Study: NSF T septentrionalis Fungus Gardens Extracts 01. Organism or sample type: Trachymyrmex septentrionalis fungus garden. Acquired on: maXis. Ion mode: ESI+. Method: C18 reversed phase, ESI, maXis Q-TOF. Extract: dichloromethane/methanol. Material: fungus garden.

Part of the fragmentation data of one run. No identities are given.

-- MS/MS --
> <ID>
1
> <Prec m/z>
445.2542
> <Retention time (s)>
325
#MZ,norm. int.
171.115,0.123
188.143,1.000
191.140,0.194
191.175,0.162
207.137,0.113
225.121,0.137
232.137,0.127
242.820,0.113
245.230,0.104
250.068,0.139
266.165,0.131
276.168,0.177
281.852,0.156
283.174,0.110
286.181,0.116
298.232,0.180
301.134,0.131
319.224,0.146
335.230,0.153
343.178,0.108
344.073,0.139
373.270,0.115
374.128,0.204
383.233,0.162
397.199,0.126
401.271,0.118
409.352,0.110
445.257,0.148

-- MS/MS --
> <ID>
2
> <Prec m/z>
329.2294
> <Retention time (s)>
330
#MZ,norm. int.
194.021,0.080
200.116,0.150
223.066,0.108
237.076,0.140
243.010,0.078
249.081,0.111
253.089,0.120
268.988,0.078
288.924,0.117
310.119,0.114
311.188,0.094
329.227,1.000

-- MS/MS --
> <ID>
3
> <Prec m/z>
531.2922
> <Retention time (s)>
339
#MZ,norm. int.
186.131,0.197
187.143,0.241
214.160,1.000
223.098,0.155
229.921,0.160
230.157,0.122
231.055,0.139
247.066,0.183
250.146,0.149
277.202,0.148
307.057,0.173
325.003,0.287
343.058,0.175
365.266,0.144
379.026,0.200
393.160,0.151
438.297,0.129
453.258,0.126
461.993,0.190
471.133,0.178
472.269,0.151
499.302,0.121
505.803,0.151
511.168,0.172
511.349,0.149
514.277,0.143
529.295,0.170
531.285,0.132

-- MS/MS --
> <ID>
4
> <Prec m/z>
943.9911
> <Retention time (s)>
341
#MZ,norm. int.
207.108,0.152
260.997,0.140
269.191,0.237
370.203,0.165
377.205,0.179
381.204,0.187
385.189,0.138
404.047,0.144
430.219,0.148
439.172,0.150
454.224,0.183
457.025,0.171
472.047,0.185
481.262,0.173
492.202,0.144
520.323,0.140
541.303,0.198
545.027,0.193
682.635,0.144
685.913,0.158
708.268,0.146
709.356,0.140
721.049,0.181
731.142,0.212
759.729,0.161
794.050,0.167
927.515,0.161
943.986,1.000

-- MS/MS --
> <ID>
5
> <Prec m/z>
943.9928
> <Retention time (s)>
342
#MZ,norm. int.
237.042,0.190
239.033,0.238
271.170,0.194
277.213,0.147
329.072,0.165
352.164,0.182
384.016,0.193
424.478,0.165
437.143,0.145
443.294,0.171
451.491,0.228
455.303,0.145
486.927,0.248
489.974,0.204
524.954,0.204
566.944,0.167
599.167,0.294
603.749,0.196
613.803,0.149
634.461,0.159
663.163,0.157
719.294,0.163
721.330,0.153
748.361,0.177
823.593,0.182
878.871,0.182
923.025,0.179
944.000,1.000

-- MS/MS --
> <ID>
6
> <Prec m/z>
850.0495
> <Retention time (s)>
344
#MZ,norm. int.
314.986,0.044
331.119,0.057
387.195,0.103
410.183,0.032
423.255,0.032
469.314,0.034
615.114,0.046
807.996,1.000
809.006,0.247
810.003,0.043
812.301,0.033

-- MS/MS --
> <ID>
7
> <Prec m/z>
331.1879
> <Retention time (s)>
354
#MZ,norm. int.
193.085,0.113
229.072,0.109
242.142,0.126
245.188,0.107
258.944,0.093
267.112,0.079
268.093,0.051
268.209,0.144
281.158,0.177
282.106,0.158
284.153,0.100
285.714,0.059
297.149,0.051
303.183,0.098
314.074,0.087
329.231,0.046
331.191,1.000

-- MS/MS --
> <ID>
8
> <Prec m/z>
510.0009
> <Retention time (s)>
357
#MZ,norm. int.
189.176,0.399
206.088,0.439
227.056,0.417
227.092,0.347
283.187,0.404
289.125,0.483
323.025,0.395
349.673,0.364
368.973,0.478
371.290,0.364
374.080,0.513
379.013,0.364
383.259,0.448
386.476,0.487
394.080,0.491
395.480,0.364
396.009,0.390
424.478,0.794
433.478,0.759
442.490,0.869
445.331,0.448
451.488,0.943
461.331,0.684
471.364,0.373
472.930,0.491
497.314,0.395
507.320,0.645
508.313,1.000

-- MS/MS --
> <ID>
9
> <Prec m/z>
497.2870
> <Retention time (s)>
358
#MZ,norm. int.
193.103,0.171
199.114,0.169
230.090,0.129
242.127,0.118
247.166,0.110
262.149,0.142
271.152,0.136
273.069,0.109
275.163,0.127
283.232,0.129
366.273,0.177
371.211,0.326
393.069,0.125
405.242,0.138
411.206,0.105
414.238,0.186
417.321,0.147
423.320,0.123
437.280,0.099
439.207,0.153
439.241,0.192
453.292,0.114
459.303,0.136
472.067,0.120
475.036,0.099
495.184,0.127
495.309,0.409
497.283,1.000

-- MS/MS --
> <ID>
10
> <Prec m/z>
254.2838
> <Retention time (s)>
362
#MZ,norm. int.
175.148,0.040
201.017,0.150
205.108,0.187
216.923,0.141
224.154,0.147
252.262,0.076
254.285,1.000

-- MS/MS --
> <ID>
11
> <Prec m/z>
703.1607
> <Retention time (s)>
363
#MZ,norm. int.
249.049,0.043
266.193,0.118
267.058,0.046
267.190,0.044
317.166,0.035
337.108,0.052
371.077,0.053
387.206,0.036
389.045,0.562
390.053,0.070
391.047,0.178
407.058,1.000
408.061,0.215
409.054,0.396
410.059,0.042
425.072,0.034

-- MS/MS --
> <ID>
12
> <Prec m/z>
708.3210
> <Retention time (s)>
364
#MZ,norm. int.
170.106,0.058
191.074,0.057
266.189,0.190
267.194,0.061
299.056,0.058
326.210,0.066
337.104,0.481
348.198,0.067
356.021,0.052
385.180,0.053
391.050,0.146
395.112,0.117
397.318,0.053
408.064,0.097
409.049,0.140
442.302,0.053
455.101,0.067
468.238,0.075
528.257,0.098
583.294,0.060
588.277,0.187
589.283,0.096
593.373,0.055
646.318,0.056
648.297,0.714
649.304,0.281
650.300,0.109
708.321,1.000

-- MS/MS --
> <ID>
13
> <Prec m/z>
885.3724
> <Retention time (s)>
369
#MZ,norm. int.
264.161,0.082
297.219,0.090
316.122,0.078
323.193,0.091
324.201,0.085
365.017,0.085
391.285,0.090
394.996,0.085
411.188,0.104
444.247,0.085
513.357,0.082
515.088,0.097
560.236,0.078
563.028,0.082
589.188,0.082
629.918,0.086
646.830,0.083
649.376,0.078
691.370,0.079
738.497,0.087
765.330,0.113
785.932,0.100
825.357,0.726
825.519,0.085
826.346,0.186
845.120,0.091
868.423,0.077
885.369,1.000

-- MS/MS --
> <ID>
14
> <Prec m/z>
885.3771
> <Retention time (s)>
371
#MZ,norm. int.
173.984,0.104
196.118,0.131
325.274,0.084
334.228,0.120
335.093,0.092
337.178,0.088
341.090,0.109
378.105,0.117
383.219,0.123
384.222,0.119
394.755,0.103
427.317,0.107
503.370,0.092
563.514,0.145
579.306,0.096
684.470,0.096
706.316,0.102
731.176,0.089
765.348,0.151
794.388,0.095
825.353,0.648
826.352,0.100
827.366,0.119
840.546,0.110
842.047,0.110
882.544,0.109
883.409,0.092
885.373,1.000

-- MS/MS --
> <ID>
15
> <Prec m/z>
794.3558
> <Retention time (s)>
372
#MZ,norm. int.
215.090,0.036
219.138,0.037
241.195,0.042
267.059,0.037
292.204,0.122
293.215,0.048
329.285,0.041
352.218,0.057
353.233,0.047
357.200,0.039
473.201,0.061
479.279,0.062
486.688,0.058
590.573,0.036
596.317,0.042
614.290,0.040
615.317,0.048
660.294,0.037
674.301,0.076
675.310,0.074
734.340,0.484
735.011,0.036
735.345,0.164
736.318,0.044
739.299,0.049
779.085,0.039
790.464,0.038
794.357,1.000

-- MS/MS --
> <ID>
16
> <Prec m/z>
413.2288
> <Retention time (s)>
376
#MZ,norm. int.
189.139,0.140
194.032,0.047
194.883,0.108
199.028,0.073
217.123,0.080
219.093,0.062
237.028,0.099
242.850,0.144
245.108,0.065
255.135,0.138
261.218,0.124
265.143,0.058
270.969,0.047
287.020,0.132
291.088,0.097
315.147,0.125
319.804,0.121
326.137,0.087
334.148,0.089
341.186,0.093
355.260,0.074
367.186,0.062
370.174,0.108
397.218,0.121
413.228,1.000

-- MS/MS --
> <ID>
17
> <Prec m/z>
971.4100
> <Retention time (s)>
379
#MZ,norm. int.
163.059,0.135
271.168,0.124
386.274,0.118
409.306,0.120
410.249,0.234
446.234,0.135
493.293,0.111
495.341,0.260
497.352,0.159
499.308,0.196
502.354,0.114
511.367,0.108
521.293,0.122
528.291,0.139
548.180,0.111
590.331,0.110
609.228,0.115
627.891,0.136
640.456,0.139
717.435,0.115
850.275,0.107
852.398,0.214
900.622,0.108
911.383,0.394
912.399,0.214
912.437,0.160
936.115,0.142
971.407,1.000

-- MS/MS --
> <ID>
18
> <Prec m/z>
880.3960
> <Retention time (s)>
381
#MZ,norm. int.
256.974,0.030
259.132,0.043
319.229,0.032
325.103,0.036
336.245,0.033
343.181,0.039
391.135,0.043
407.212,0.046
420.262,0.031
432.700,0.028
443.278,0.030
475.235,0.031
508.405,0.037
559.215,0.036
569.275,0.028
610.284,0.038
663.141,0.036
701.845,0.036
744.411,0.029
760.356,0.043
761.351,0.041
789.005,0.041
793.473,0.046
795.454,0.031
820.376,0.319
821.371,0.202
847.032,0.031
880.398,1.000

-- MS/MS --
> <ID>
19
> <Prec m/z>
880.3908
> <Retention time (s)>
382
#MZ,norm. int.
245.294,0.034
254.974,0.027
322.073,0.026
333.151,0.026
390.293,0.027
405.145,0.024
429.115,0.027
439.276,0.033
489.036,0.034
507.294,0.030
509.216,0.024
541.314,0.026
564.312,0.026
568.372,0.027
640.312,0.032
660.497,0.025
665.270,0.025
700.349,0.032
701.323,0.027
727.380,0.028
760.350,0.037
761.365,0.057
776.287,0.025
812.367,0.025
820.365,0.225
821.371,0.046
822.382,0.097
880.390,1.000

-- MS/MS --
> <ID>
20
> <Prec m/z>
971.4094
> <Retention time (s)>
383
#MZ,norm. int.
208.168,0.134
217.083,0.137
290.153,0.141
295.246,0.140
311.164,0.126
357.223,0.125
399.173,0.147
405.221,0.197
409.225,0.141
497.346,0.146
500.956,0.129
513.344,0.135
540.281,0.128
587.142,0.174
676.172,0.110
677.276,0.107
687.130,0.113
698.453,0.111
700.749,0.113
725.327,0.116
746.247,0.126
778.178,0.147
854.412,0.116
887.379,0.107
911.378,0.138
911.422,0.206
912.393,0.170
971.404,1.000

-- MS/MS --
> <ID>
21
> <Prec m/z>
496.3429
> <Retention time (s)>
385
#MZ,norm. int.
184.073,1.000
185.129,0.099
216.146,0.093
249.137,0.098
252.097,0.114
255.213,0.093
257.060,0.093
258.099,0.053
265.205,0.094
269.116,0.085
273.113,0.119
305.107,0.091
327.243,0.085
331.107,0.096
339.232,0.068
346.690,0.089
358.087,0.115
366.214,0.115
371.261,0.082
377.198,0.145
381.275,0.091
390.260,0.076
397.273,0.105
459.816,0.065
461.286,0.061
478.329,0.113
493.315,0.179
494.340,0.077

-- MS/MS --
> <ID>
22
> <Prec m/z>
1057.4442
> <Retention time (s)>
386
#MZ,norm. int.
210.129,0.086
300.131,0.107
361.184,0.089
401.294,0.090
465.346,0.096
480.310,0.081
481.363,0.107
496.338,0.080
527.217,0.107
530.342,0.091
536.258,0.083
538.179,0.120
557.751,0.090
621.144,0.158
651.197,0.126
678.263,0.084
682.122,0.084
691.045,0.081
757.465,0.089
824.197,0.091
882.504,0.096
951.630,0.091
997.428,0.171
998.403,0.097
998.449,0.085
1034.231,0.102
1055.460,0.103
1057.445,1.000

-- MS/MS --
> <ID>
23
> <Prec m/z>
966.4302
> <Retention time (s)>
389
#MZ,norm. int.
214.130,0.036
228.171,0.031
310.109,0.047
344.262,0.033
353.216,0.032
404.260,0.035
428.240,0.032
447.213,0.036
455.269,0.031
461.277,0.034
469.243,0.036
486.206,0.039
493.326,0.237
494.336,0.109
495.325,0.038
521.208,0.036
530.269,0.037
530.617,0.036
692.227,0.032
767.027,0.056
846.378,0.054
858.097,0.033
864.479,0.043
906.414,0.145
907.407,0.091
908.415,0.031
927.563,0.032
966.433,1.000

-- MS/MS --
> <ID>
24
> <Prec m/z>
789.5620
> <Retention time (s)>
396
#MZ,norm. int.
184.067,0.054
223.133,0.067
228.100,0.054
243.145,0.055
254.975,0.062
271.211,0.059
275.191,0.052
279.177,0.054
295.237,0.058
301.208,0.069
319.221,1.000
320.234,0.136
335.143,0.052
337.096,0.088
347.216,0.083
359.206,0.054
397.273,0.055
447.824,0.054
493.328,0.724
494.343,0.077
497.303,0.105
517.258,0.059
616.609,0.056
664.322,0.056
676.302,0.062
729.289,0.064
729.324,0.098
759.038,0.052

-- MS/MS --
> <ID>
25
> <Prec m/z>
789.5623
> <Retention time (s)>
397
#MZ,norm. int.
184.079,0.170
184.145,0.157
201.166,0.218
285.041,0.231
288.180,0.188
302.212,0.184
319.222,1.000
319.256,0.302
320.223,0.231
325.126,0.157
425.262,0.190
449.347,0.146
454.350,0.157
458.262,0.175
474.012,0.139
474.283,0.159
491.314,0.157
493.325,0.533
494.239,0.199
495.324,0.292
497.308,0.141
558.287,0.181
561.331,0.188
592.195,0.157
592.782,0.170
729.310,0.309
767.452,0.150
786.488,0.206

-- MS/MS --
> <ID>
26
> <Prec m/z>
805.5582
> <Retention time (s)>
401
#MZ,norm. int.
206.128,0.640
207.134,0.125
219.132,0.056
222.121,0.085
247.130,1.000
248.132,0.150
249.167,0.055
317.210,0.312
318.208,0.059
319.230,0.085
333.203,0.116
334.323,0.058
335.220,0.898
336.221,0.150
337.107,0.129
338.115,0.097
351.190,0.078
364.266,0.055
471.346,0.109
472.364,0.110
473.351,0.075
493.327,0.321
509.222,0.066
509.331,0.063
545.333,0.063
548.249,0.060
551.511,0.090
787.510,0.056

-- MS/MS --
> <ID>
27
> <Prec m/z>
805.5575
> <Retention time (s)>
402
#MZ,norm. int.
205.121,0.033
217.121,0.053
219.135,0.066
235.127,0.044
246.122,0.038
247.129,1.000
248.135,0.112
259.205,0.043
289.183,0.034
317.210,0.152
318.213,0.116
333.209,0.055
335.221,0.476
336.219,0.160
351.190,0.051
493.329,0.158
494.360,0.043
495.316,0.080
511.340,0.034
529.322,0.044

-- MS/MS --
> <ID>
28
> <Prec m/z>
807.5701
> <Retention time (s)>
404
#MZ,norm. int.
184.074,0.112
195.093,0.108
207.100,1.000
208.104,0.134
247.126,0.299
311.199,0.088
317.209,0.123
318.214,0.101
333.207,0.106
335.219,0.410
351.184,0.544
353.116,0.094
369.197,0.120
370.188,0.113
412.251,0.097
450.337,0.094
461.736,0.110
493.324,0.221
495.307,0.815
495.335,0.703
496.337,0.225
497.322,0.143
497.352,0.151
499.333,0.104
511.332,0.106
529.330,0.092
793.444,0.089
805.506,0.200

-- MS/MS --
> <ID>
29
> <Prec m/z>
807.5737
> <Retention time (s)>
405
#MZ,norm. int.
182.049,0.168
187.145,0.174
207.101,1.000
208.100,0.263
261.187,0.194
293.030,0.188
317.207,0.932
333.176,0.263
334.184,0.213
335.219,0.509
336.222,0.168
351.181,0.789
369.198,0.744
370.196,0.240
394.018,0.174
411.236,0.160
413.193,0.215
425.372,0.172
434.767,0.181
458.314,0.160
481.281,0.167
493.297,0.156
495.337,0.871
496.348,0.473
509.308,0.179
531.406,0.160
761.527,0.179
805.541,0.222

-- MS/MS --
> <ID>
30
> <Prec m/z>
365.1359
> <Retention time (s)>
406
#MZ,norm. int.
169.097,0.065
188.078,0.074
207.136,0.103
222.140,0.073
222.171,0.092
229.122,0.070
234.048,0.073
244.106,0.124
269.182,0.057
273.068,0.053
284.303,0.073
291.171,0.091
301.100,0.068
305.159,0.051
327.175,0.059
348.336,0.054
349.151,0.062
365.137,1.000

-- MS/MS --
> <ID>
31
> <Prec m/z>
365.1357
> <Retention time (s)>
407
#MZ,norm. int.
179.141,0.110
181.014,0.061
214.888,0.085
241.147,0.081
243.103,0.057
256.117,0.037
275.282,0.063
279.093,0.065
284.294,0.110
319.173,0.048
345.188,0.098
347.190,0.056
351.202,0.061
365.135,1.000

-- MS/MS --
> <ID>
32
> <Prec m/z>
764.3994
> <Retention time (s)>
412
#MZ,norm. int.
183.116,0.121
186.069,0.118
201.139,0.099
235.172,0.164
243.215,0.131
249.186,0.122
261.099,0.118
353.239,0.147
353.274,0.130
365.127,0.114
367.253,0.107
396.094,0.147
420.200,0.101
422.250,1.000
423.250,0.569
443.112,0.180
483.299,0.124
490.544,0.105
493.321,0.141
509.347,0.137
510.713,0.120
519.346,0.098
524.212,0.124
586.977,0.102
649.335,0.098
694.972,0.114
706.460,0.128
761.335,0.098

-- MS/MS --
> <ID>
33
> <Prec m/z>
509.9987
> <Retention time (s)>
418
#MZ,norm. int.
194.123,0.607
206.119,0.556
209.110,0.652
219.077,0.644
233.161,0.837
235.124,0.563
246.159,0.519
253.193,0.481
265.155,0.763
307.187,0.607
317.205,0.496
325.215,0.607
353.199,0.541
382.294,0.504
383.235,0.541
383.974,0.571
391.318,0.615
395.485,0.615
397.469,0.467
424.480,0.607
443.006,0.504
446.451,0.623
449.270,0.556
453.332,0.541
480.469,0.660
480.993,0.585
507.317,1.000
508.305,0.734

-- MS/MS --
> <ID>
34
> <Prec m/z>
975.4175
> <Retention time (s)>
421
#MZ,norm. int.
211.153,0.122
281.011,0.158
287.831,0.142
302.109,0.136
391.169,0.107
397.316,0.111
439.237,0.113
449.281,0.114
453.952,0.111
474.262,0.111
491.188,0.140
503.348,0.123
505.321,0.109
532.607,0.111
576.283,0.110
632.280,0.113
638.791,0.113
668.715,0.111
679.434,0.109
798.367,0.115
807.265,0.129
823.480,0.115
855.357,0.118
903.667,0.113
915.417,0.264
916.398,0.141
931.460,0.117
975.416,1.000

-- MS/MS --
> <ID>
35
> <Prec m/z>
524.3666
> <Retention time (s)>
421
#MZ,norm. int.
184.075,1.000
185.072,0.052
187.154,0.076
189.173,0.074
191.116,0.073
193.085,0.059
207.097,0.054
224.154,0.077
238.960,0.056
241.161,0.070
267.166,0.061
279.052,0.132
287.037,0.069
304.197,0.058
319.154,0.056
335.016,0.102
336.172,0.071
346.165,0.077
346.187,0.073
372.230,0.054
433.940,0.058
451.247,0.068
453.296,0.062
462.194,0.086
475.220,0.082
506.468,0.082
507.360,0.062
522.301,0.065

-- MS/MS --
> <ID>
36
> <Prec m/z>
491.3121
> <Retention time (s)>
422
#MZ,norm. int.
187.148,0.170
217.164,0.122
232.130,0.114
237.163,0.128
259.165,0.097
262.143,0.178
268.180,0.078
276.153,0.270
285.178,0.078
290.069,0.105
294.169,0.091
301.160,0.119
305.182,0.108
330.136,0.078
331.129,0.105
339.215,0.122
403.714,0.133
423.331,0.103
424.321,0.069
431.291,0.075
447.304,0.074
447.340,0.105
457.331,0.078
469.122,0.099
470.370,0.087
472.039,0.198
473.293,0.077
491.318,1.000

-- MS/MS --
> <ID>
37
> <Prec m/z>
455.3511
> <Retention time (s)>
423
#MZ,norm. int.
173.134,0.233
200.102,0.217
201.164,0.367
203.180,0.282
217.186,0.226
219.173,0.314
220.181,0.206
233.150,0.194
238.141,0.570
245.222,0.199
249.185,0.194
251.137,0.330
263.204,0.215
271.209,0.192
280.229,0.199
281.102,0.492
285.216,0.266
300.239,0.189
301.020,0.256
321.204,0.210
333.222,0.201
335.123,0.247
342.262,0.388
437.346,0.199
439.354,0.497
449.101,0.196
453.243,0.240
455.346,1.000

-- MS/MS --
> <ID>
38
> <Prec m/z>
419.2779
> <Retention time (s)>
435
#MZ,norm. int.
198.104,0.078
236.137,0.086
241.173,0.084
241.193,0.132
293.137,0.097
331.171,0.059
363.229,0.064
377.427,0.044
398.234,0.054
403.223,0.051
419.275,1.000

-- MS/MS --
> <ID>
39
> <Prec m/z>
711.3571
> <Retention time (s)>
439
#MZ,norm. int.
172.121,0.178
173.100,0.126
189.092,0.123
190.129,0.132
215.032,0.134
217.123,1.000
218.121,0.131
219.099,0.139
263.042,0.122
285.215,0.125
295.153,0.146
337.162,0.289
355.179,0.126
359.078,0.230
411.440,0.123
419.158,0.149
427.394,0.160
428.237,0.132
456.227,0.126
457.216,0.122
527.322,0.126
532.298,0.132
563.064,0.145
591.288,0.172
599.481,0.151
651.332,0.175
707.482,0.128
711.353,0.597

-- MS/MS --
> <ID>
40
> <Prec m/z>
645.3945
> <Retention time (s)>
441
#MZ,norm. int.
199.154,0.157
245.080,0.111
250.082,0.113
258.970,0.095
317.299,0.149
327.294,0.100
339.175,0.162
341.235,0.153
349.130,0.089
377.239,0.140
383.239,0.149
401.022,0.118
409.340,0.135
421.326,0.118
423.351,0.149
482.342,0.177
509.159,0.109
517.312,0.157
526.314,0.120
540.196,0.104
552.419,0.155
555.354,0.095
573.387,0.140
583.340,0.166
591.004,0.087
629.333,0.097
643.099,0.087
645.392,1.000

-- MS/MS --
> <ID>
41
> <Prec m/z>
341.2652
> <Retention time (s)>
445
#MZ,norm. int.
215.025,0.140
257.271,0.185
265.124,0.113
280.052,0.160
280.271,0.105
295.166,0.160
297.081,0.146
300.160,0.125
341.263,1.000

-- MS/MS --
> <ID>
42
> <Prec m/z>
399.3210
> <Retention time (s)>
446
#MZ,norm. int.
177.129,1.000
184.068,0.369
201.958,0.338
203.176,0.394
220.170,0.338
226.138,0.349
229.083,0.278
239.153,0.439
255.203,0.212
269.077,0.288
278.077,0.434
289.123,0.525
329.248,0.157
379.289,0.343
380.182,0.273
382.355,0.298
385.936,0.177

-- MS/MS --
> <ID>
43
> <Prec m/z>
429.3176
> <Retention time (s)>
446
#MZ,norm. int.
175.115,0.118
205.158,0.196
207.150,0.127
215.172,0.119
221.039,0.065
228.179,0.099
234.127,0.069
237.178,0.135
239.178,0.108
245.149,0.099
249.030,0.115
256.217,0.103
268.176,0.109
275.183,0.070
287.175,0.081
297.178,0.092
319.200,0.068
327.261,0.127
332.192,0.105
344.227,0.086
350.045,0.092
395.402,0.091
397.140,0.065
401.199,0.091
411.319,0.066
412.327,0.054
427.361,0.116
429.320,1.000

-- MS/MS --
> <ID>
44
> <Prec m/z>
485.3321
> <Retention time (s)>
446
#MZ,norm. int.
193.157,0.451
201.163,0.593
205.192,0.568
209.084,0.611
210.111,1.000
220.031,0.599
229.062,0.704
260.093,0.364
266.175,0.469
270.139,0.432
275.277,0.500
277.105,0.673
313.198,0.500
347.223,0.444
367.304,0.414
368.832,0.611
372.227,0.457
383.227,0.475
409.310,0.512
413.306,0.426
413.405,0.451
423.285,0.642
434.226,0.370
435.320,0.512
438.303,0.364
447.298,0.944
467.275,0.438
482.371,0.469

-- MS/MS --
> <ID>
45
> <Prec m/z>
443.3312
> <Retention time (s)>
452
#MZ,norm. int.
177.082,0.070
184.167,0.068
185.128,0.066
187.153,0.070
191.183,0.077
206.123,0.083
211.141,0.102
241.193,0.107
243.156,0.137
250.156,0.065
258.197,0.078
268.178,0.091
283.270,0.097
289.202,0.118
296.338,0.072
340.305,0.065
340.333,0.066
341.328,0.083
369.235,0.081
387.176,0.079
394.310,0.096
395.308,0.083
397.328,0.072
410.324,0.066
412.285,0.075
423.309,0.077
425.329,0.065
443.336,1.000

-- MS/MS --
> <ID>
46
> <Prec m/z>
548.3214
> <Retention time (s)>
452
#MZ,norm. int.
191.165,0.066
201.010,0.075
223.150,0.077
234.151,0.177
235.150,0.103
249.157,0.077
254.212,0.092
262.182,0.064
268.106,0.076
291.105,0.089
312.182,0.144
313.192,0.079
359.251,0.065
361.265,0.070
369.327,0.079
376.176,0.222
381.289,0.104
388.293,0.074
428.280,0.066
435.201,0.066
436.190,0.088
436.224,0.080
488.299,0.633
489.282,0.088
489.310,0.115
490.315,0.092
518.371,0.074
548.314,1.000

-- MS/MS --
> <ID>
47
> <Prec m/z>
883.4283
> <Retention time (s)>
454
#MZ,norm. int.
205.102,0.126
329.173,0.325
381.165,0.136
389.206,0.242
389.283,0.092
398.282,0.080
433.182,0.095
436.252,0.100
470.134,0.086
477.328,0.089
534.749,0.088
537.390,0.077
598.377,0.098
605.244,0.097
675.836,0.088
680.856,0.080
683.294,0.073
685.273,0.087
704.262,0.074
707.482,0.090
708.448,0.076
712.278,0.096
763.369,0.077
814.479,0.075
823.409,0.155
825.438,0.088
850.571,0.094
883.433,1.000

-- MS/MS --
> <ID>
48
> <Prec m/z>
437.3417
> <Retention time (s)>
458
#MZ,norm. int.
173.130,0.283
177.093,0.243
177.154,0.150
189.160,0.528
190.166,0.150
191.180,0.179
201.161,0.600
202.170,0.246
203.181,0.246
213.160,0.223
217.195,0.243
225.160,0.145
227.186,0.207
239.176,0.219
241.190,0.577
247.171,0.185
255.209,0.152
259.205,0.262
261.178,0.240
267.204,0.179
273.184,0.200
280.208,0.175
295.245,0.149
296.247,0.301
299.201,0.212
391.335,0.546
395.291,0.157
437.344,1.000

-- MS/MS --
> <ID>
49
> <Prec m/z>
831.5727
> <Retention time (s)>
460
#MZ,norm. int.
184.075,0.313
185.073,0.190
226.130,0.144
264.126,0.142
291.163,0.142
311.120,0.177
355.078,0.146
371.262,0.167
377.236,1.000
378.229,0.340
395.222,0.140
413.157,0.202
414.929,0.204
442.351,0.144
447.295,0.140
468.231,0.194
477.341,0.602
479.348,0.169
490.163,0.169
531.322,0.163
549.321,0.215
568.265,0.148
637.374,0.194
643.313,0.140
720.381,0.144
807.993,0.281
816.533,0.179
827.967,0.242

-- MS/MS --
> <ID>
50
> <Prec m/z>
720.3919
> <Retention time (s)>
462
#MZ,norm. int.
171.113,0.060
184.071,0.118
212.144,0.065
276.171,0.057
283.241,0.132
286.184,0.112
346.193,0.075
362.264,0.056
364.181,0.099
364.227,0.060
372.003,0.056
385.246,0.073
406.158,0.070
407.244,0.068
445.375,0.058
480.307,0.059
493.441,0.063
507.271,0.056
540.352,0.106
555.350,0.058
565.303,0.070
578.286,0.063
627.402,0.060
660.374,0.352
660.530,0.061
661.367,0.158
687.514,0.059
720.388,1.000

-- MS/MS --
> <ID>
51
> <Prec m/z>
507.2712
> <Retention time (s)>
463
#MZ,norm. int.
178.058,0.067
178.086,0.115
199.158,0.087
227.174,0.059
251.181,0.045
317.177,0.085
335.187,0.047
336.184,0.083
361.802,0.053
373.221,0.047
377.248,0.052
377.323,0.062
396.190,0.068
415.913,0.043
427.341,0.092
429.305,0.042
451.459,0.081
458.367,0.052
489.091,0.067
489.389,0.034
491.322,0.054
493.335,0.059
504.351,0.052
507.275,1.000
